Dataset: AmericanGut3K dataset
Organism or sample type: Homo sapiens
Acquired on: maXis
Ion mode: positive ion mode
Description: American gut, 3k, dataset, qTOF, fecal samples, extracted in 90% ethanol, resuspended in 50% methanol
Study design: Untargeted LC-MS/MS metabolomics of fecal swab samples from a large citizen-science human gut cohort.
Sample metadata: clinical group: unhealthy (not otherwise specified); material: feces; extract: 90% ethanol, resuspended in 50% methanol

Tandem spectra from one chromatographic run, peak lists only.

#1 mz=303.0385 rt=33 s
113.0622 9
129.0663 8
152.9837 34
154.1086 7
159.9803 7
163.0264 8
170.9967 13
179.0366 7
189.0051 100
189.9849 7
190.0074 9
207.0179 85
208.0219 8
214.1237 8
217.0317 9
229.9953 11
258.1285 8
273.1046 10
284.0108 8
300.9962 7
301.0768 12
303.0427 52

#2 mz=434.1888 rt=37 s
127.0856 11
136.0749 5
146.0128 7
146.1691 6
148.0740 8
169.1009 6
199.0592 7
201.0707 6
203.0506 6
211.1121 7
222.0613 6
235.0571 9
259.0040 8
283.0441 7
289.1728 8
301.1740 6
306.0952 6
341.2306 7
351.2130 6
374.1700 7
425.9975 6
434.1903 100

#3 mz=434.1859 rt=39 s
120.0801 5
142.1019 4
166.0867 6
169.0935 4
175.0628 6
202.0705 7
215.0854 9
221.0508 5
231.0864 5
240.1659 5
261.0265 4
269.0505 5
289.0137 5
302.8483 5
306.1305 5
345.9508 7
351.1643 7
380.9834 5
386.2279 5
392.0300 7
417.1615 6
434.1916 100

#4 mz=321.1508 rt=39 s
119.9182 9
131.0017 7
174.0515 10
176.9363 8
192.9099 7
212.1407 10
221.1016 6
221.9555 16
225.0110 9
230.1036 7
236.0919 6
236.9901 6
252.0109 12
260.9972 9
264.1273 8
277.9698 10
290.3327 11
302.1356 9
311.0052 8
316.0168 13
319.1344 22
321.1547 100

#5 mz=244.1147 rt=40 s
103.0320 6
117.0528 7
120.0796 24
121.0845 10
165.8781 5
166.0843 36
167.0549 7
178.0671 6
181.1802 5
182.1116 5
184.1148 6
201.0508 7
205.0154 7
215.0398 4
244.1140 100

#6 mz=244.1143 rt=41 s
120.0787 39
127.0485 24
140.9174 5
158.9243 4
164.0718 8
166.0842 38
167.0910 6
171.0772 6
208.1214 6
211.1353 11
225.2103 10
228.0784 8
244.1129 100

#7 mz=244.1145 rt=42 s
97.0247 4
118.9456 3
120.0776 12
121.0816 5
127.0465 3
131.0483 3
135.0810 3
137.0967 4
138.0348 2
159.0937 3
166.0863 19
167.0920 5
182.1209 2
185.1572 3
209.0642 3
230.0309 3
244.1151 100

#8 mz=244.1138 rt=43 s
81.0310 5
98.0583 3
118.0474 4
120.0803 8
121.0836 7
127.0502 8
138.0552 4
150.9133 5
153.0686 6
161.0608 4
166.0889 22
177.1026 4
186.9831 4
187.9261 6
189.1298 6
201.0949 4
204.9267 6
205.0064 4
225.1205 5
226.0860 5
227.1230 4
244.1134 100

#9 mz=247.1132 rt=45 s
114.0552 73
130.0437 56
140.0643 90
147.1141 46
159.9634 42
178.9480 60
185.0521 42
185.9487 46
189.0165 33
204.0674 67
207.0757 67
209.0673 100
210.1135 38
211.1204 60
212.0460 54
217.0702 40

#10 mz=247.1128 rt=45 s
108.0431 8
141.0890 5
143.1115 5
146.0312 7
166.0227 5
170.0858 7
178.0453 5
183.9718 7
228.1456 13
231.0785 7
232.0302 7
247.1151 100

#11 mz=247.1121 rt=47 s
98.9812 5
124.0384 7
138.1013 11
195.0964 6
199.9908 7
206.1439 5
228.0878 10
230.8672 8
247.1139 100

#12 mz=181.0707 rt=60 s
84.9562 11
110.0666 6
123.0454 7
125.9584 7
138.0653 31
139.9942 9
153.0506 6
156.8905 6
159.9655 6
163.0387 16
166.0759 11
167.0105 10
170.0558 9
178.9898 9
181.0691 100
